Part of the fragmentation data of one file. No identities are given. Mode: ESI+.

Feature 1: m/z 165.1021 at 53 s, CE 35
strong (>30%): 84.9603
medium (5-30%): 102.9710 143.9974 165.1023 165.1045
weak (<5%): 125.9873

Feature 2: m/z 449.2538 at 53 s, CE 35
strong (>30%): 58.0660
medium (5-30%): 205.1355 317.1312 362.1920

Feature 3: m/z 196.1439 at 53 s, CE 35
strong (>30%): 89.0604 113.9654 130.0186
medium (5-30%): 72.9385 73.0292 90.0645 95.0865 107.0718 109.1027 128.0195 131.9761 133.0876 137.0975 151.0983 157.0860 168.1518 196.1469

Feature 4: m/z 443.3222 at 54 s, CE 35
strong (>30%): 100.1128 443.3228
medium (5-30%): 72.0821 83.0868 100.0407 182.1200 209.1673 210.1509 343.3123

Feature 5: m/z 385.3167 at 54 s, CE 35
strong (>30%): 100.1126 142.1241 385.3174
medium (5-30%): 72.0822 83.0869 92.1179 209.1672 210.1519

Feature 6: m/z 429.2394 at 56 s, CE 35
strong (>30%): 90.9781 91.0581
medium (5-30%): 73.0483 167.0576 359.0328

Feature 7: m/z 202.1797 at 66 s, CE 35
strong (>30%): 102.0920 167.1068 202.1802
medium (5-30%): 62.0611 69.0712 81.0713 84.0822 84.9611 85.0661 95.0868 107.0864 109.0663 121.1027 123.1183 125.0612 139.1134 149.0966 149.0983 168.1125 185.0834 185.1176 185.1199

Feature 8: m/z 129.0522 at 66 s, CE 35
strong (>30%): 57.0458 86.0978 88.0764 89.0609 89.0722 111.0925 112.0770 129.0527
medium (5-30%): 55.0554 57.0711 69.0711 70.0663 71.0504 72.0456 74.0977 81.0712 83.0869 85.0662 87.0054

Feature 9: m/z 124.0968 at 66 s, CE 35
strong (>30%): 79.0187 84.9605 88.0240 106.0660 122.0967
medium (5-30%): 56.9661 67.0555 70.0138 79.0555 80.0507 81.0712 83.0617 89.0610 95.0869 96.0457 97.0660 102.9716 107.0715 122.0615
weak (<5%): 55.0555 107.0622 107.0869

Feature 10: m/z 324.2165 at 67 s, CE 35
strong (>30%): 149.0249

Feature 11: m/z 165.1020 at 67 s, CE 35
strong (>30%): 84.9603
medium (5-30%): 102.9710 143.9973 165.1022 165.1045
weak (<5%): 125.9868

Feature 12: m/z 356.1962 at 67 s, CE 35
strong (>30%): 72.0815
medium (5-30%): 90.9782 234.1360

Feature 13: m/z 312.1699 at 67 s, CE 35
strong (>30%): 58.0660

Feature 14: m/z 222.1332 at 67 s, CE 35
strong (>30%): 58.0659 113.9640 131.9743 141.9585 159.9690 176.0704
medium (5-30%): 87.0446 90.9780 149.0231 182.9041

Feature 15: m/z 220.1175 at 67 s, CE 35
strong (>30%): 58.0660 176.0706
medium (5-30%): 90.9772 148.0413 177.0762 220.1195

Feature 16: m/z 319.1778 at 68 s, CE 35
strong (>30%): 58.0660
medium (5-30%): 283.6465 319.1786

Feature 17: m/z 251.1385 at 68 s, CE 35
strong (>30%): 72.0816 251.1392
medium (5-30%): 59.0501 73.0855 98.9847
weak (<5%): 101.0611

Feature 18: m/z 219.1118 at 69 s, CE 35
strong (>30%): 58.0660 176.0706
medium (5-30%): 90.9772 219.1129
weak (<5%): 148.0395

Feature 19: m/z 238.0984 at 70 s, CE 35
strong (>30%): 98.0972 194.0965 238.0993
medium (5-30%): 70.0664 89.0613 139.0319 167.0258 167.0282

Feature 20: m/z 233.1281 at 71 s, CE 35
strong (>30%): 72.0815
medium (5-30%): 73.0856 101.0613 111.0458 155.0724 170.9604 173.0834 176.0705 217.1071 233.1287
weak (<5%): 152.9483

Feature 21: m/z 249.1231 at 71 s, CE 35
strong (>30%): 58.0659
medium (5-30%): 59.0504 84.9611 204.0674 206.0843

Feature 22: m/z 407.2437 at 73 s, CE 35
strong (>30%): 58.0660 160.0757 203.1178 205.1335
medium (5-30%): 204.1227 206.1369

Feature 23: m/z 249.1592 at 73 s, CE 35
strong (>30%): 59.0500 86.0969 176.0705 249.1602
medium (5-30%): 84.9610 98.9853 148.0407 148.0765

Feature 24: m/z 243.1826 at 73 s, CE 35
strong (>30%): 87.0453 102.0923 115.0398 123.1179 243.1830
medium (5-30%): 57.0712 81.0713 95.0869 100.1134 109.1026 209.1551 227.2025

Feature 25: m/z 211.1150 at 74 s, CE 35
strong (>30%): 58.0660 84.9603 88.9531
medium (5-30%): 85.9643 86.9571 88.0771 102.9718 106.9647 125.9879 129.9808 143.9968 147.9917

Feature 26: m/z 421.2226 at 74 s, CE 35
strong (>30%): 58.0665

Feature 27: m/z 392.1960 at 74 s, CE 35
strong (>30%): 58.0660 149.0234
medium (5-30%): 57.0711 71.0863 150.0288 167.0363 205.1368 259.1486

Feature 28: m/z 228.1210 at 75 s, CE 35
strong (>30%): 90.9773 228.1208
medium (5-30%): 84.9609

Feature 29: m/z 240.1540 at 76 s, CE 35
strong (>30%): 58.0664 86.0970
medium (5-30%): 204.1136

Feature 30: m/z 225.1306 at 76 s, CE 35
strong (>30%): 58.0660 90.9781
medium (5-30%): 84.9611 113.9640 131.9760 141.9587 159.9713 160.0775 205.1365
weak (<5%): 143.9979

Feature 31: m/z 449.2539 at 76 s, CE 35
strong (>30%): 58.0660
medium (5-30%): 203.1210 205.1336 274.1913 317.1285 362.1858
weak (<5%): 59.0698 404.2048

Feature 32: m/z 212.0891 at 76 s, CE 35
strong (>30%): 84.9603 88.0763 88.9532 138.0525 143.9968
medium (5-30%): 57.0711 59.0503 81.0713 93.0712 95.0870 98.9854 102.9719 106.9647 125.9865 129.9804 141.0021 147.9914 149.1335 158.0288 177.1292 195.1243 195.1407

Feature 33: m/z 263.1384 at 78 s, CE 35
strong (>30%): 72.0815
medium (5-30%): 90.9772 182.9052 206.0843 263.1390
weak (<5%): 204.0675

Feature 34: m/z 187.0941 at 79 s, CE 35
strong (>30%): 84.9603 164.9832
medium (5-30%): 102.9715 121.0652 122.9616 125.9873 143.9968 187.0941
weak (<5%): 88.0230 153.0930

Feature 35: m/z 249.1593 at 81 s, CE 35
strong (>30%): 86.0972 176.0707 249.1600
medium (5-30%): 59.0505 74.0977 84.9612 87.1010 98.9854 148.0414 148.0776 177.0765 247.1483

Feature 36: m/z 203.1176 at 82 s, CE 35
strong (>30%): 58.0664 87.0447 167.1092 203.1209

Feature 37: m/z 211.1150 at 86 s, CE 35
strong (>30%): 58.0660 84.9603 88.9532
medium (5-30%): 85.9637 86.9571 88.0772 102.9718 106.9645 125.9864 129.9808 143.9968 147.9898 166.0599

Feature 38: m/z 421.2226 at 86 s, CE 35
strong (>30%): 58.0660
medium (5-30%): 403.2200

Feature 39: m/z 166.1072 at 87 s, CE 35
strong (>30%): 91.0548
medium (5-30%): 84.9604 92.0581

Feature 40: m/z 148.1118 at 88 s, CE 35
strong (>30%): 123.9646
medium (5-30%): 59.0505 64.9281 73.0656 91.0547 105.9554 121.0302 148.1140
weak (<5%): 124.9783

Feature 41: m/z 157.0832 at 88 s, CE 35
strong (>30%): 56.9656 90.9776 111.0920 157.0853
medium (5-30%): 58.0664 72.0457 93.0709 95.0870 97.0663 111.0815 112.0961 125.0041

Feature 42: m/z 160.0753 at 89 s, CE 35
strong (>30%): 160.0756
medium (5-30%): 72.0822 84.9612 132.0814
weak (<5%): 72.0455 90.9781 95.0870 102.9717 115.0551

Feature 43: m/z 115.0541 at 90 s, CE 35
strong (>30%): 69.0712 71.0298 72.0822 74.0978 115.0545
medium (5-30%): 62.0250 72.0292 79.0552 80.0358 96.0821 113.0725

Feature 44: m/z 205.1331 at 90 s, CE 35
strong (>30%): 58.0660 160.0756
medium (5-30%): 161.0792 205.1335

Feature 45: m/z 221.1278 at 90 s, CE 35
strong (>30%): 58.0660 176.0705 221.1283
medium (5-30%): 87.0447 90.9781 219.1155

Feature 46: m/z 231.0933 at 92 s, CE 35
strong (>30%): 171.0254
medium (5-30%): 172.0303 214.0706

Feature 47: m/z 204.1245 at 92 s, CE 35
strong (>30%): 58.0660 160.0756

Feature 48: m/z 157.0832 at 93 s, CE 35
strong (>30%): 58.0662 84.0820 90.9774 95.0863 111.0921 157.0845
medium (5-30%): 56.9657 67.0554 69.0711 72.0457 81.0711 93.0713 97.0658 102.0928 109.1026 111.0817 112.0772 112.0963 113.9649 114.0926 125.0039 139.0765

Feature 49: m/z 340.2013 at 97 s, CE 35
strong (>30%): 72.0816
medium (5-30%): 301.1465

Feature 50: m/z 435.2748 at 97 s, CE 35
strong (>30%): 72.0815 217.1371 219.1493
medium (5-30%): 149.0254 160.0779

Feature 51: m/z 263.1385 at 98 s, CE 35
strong (>30%): 58.0660 90.9772 176.0706 263.1393
medium (5-30%): 150.0573 218.0844

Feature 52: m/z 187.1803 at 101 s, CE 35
strong (>30%): 84.9604 100.1127 164.9834
medium (5-30%): 88.0230 102.9720 107.0873 122.9632 123.1186 135.0824 143.9990 153.0913 171.1044 187.1837
weak (<5%): 58.0666 81.0713 88.9541 93.0714 159.0721

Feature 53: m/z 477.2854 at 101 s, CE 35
strong (>30%): 72.0815

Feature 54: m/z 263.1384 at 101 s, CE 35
strong (>30%): 86.0971
medium (5-30%): 90.9773 182.9048

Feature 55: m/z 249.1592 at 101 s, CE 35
strong (>30%): 59.0500 72.0823 84.9612
medium (5-30%): 98.9858 160.0771

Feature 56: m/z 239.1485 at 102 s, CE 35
strong (>30%): 72.0816
weak (<5%): 194.0992 219.1520

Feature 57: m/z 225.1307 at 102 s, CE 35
strong (>30%): 72.0815 90.9772 113.9640
medium (5-30%): 84.9603 131.9760 141.9588 143.9989 159.9693 162.0097 225.1342
weak (<5%): 91.0556

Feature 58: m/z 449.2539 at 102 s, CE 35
strong (>30%): 72.0815
medium (5-30%): 449.2546
weak (<5%): 333.1270

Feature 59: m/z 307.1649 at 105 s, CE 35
strong (>30%): 86.0970 307.1643

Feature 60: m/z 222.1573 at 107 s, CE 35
strong (>30%): 72.0815 73.0848 161.0790
medium (5-30%): 160.0756 220.1524
weak (<5%): 162.0819

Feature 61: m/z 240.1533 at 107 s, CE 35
strong (>30%): 72.0815
medium (5-30%): 89.0609 240.1572

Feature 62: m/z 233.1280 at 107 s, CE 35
strong (>30%): 72.0816 170.9586 173.0815 174.0551 217.1072 233.1283
medium (5-30%): 101.0615 111.0455 152.9483 155.0722 176.0728

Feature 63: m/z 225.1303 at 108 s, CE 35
strong (>30%): 72.0815 90.9772 113.9639
medium (5-30%): 73.0853 84.9612 131.9758 141.9586 143.9984 149.0243 159.9693 162.0093 166.0591 196.0981
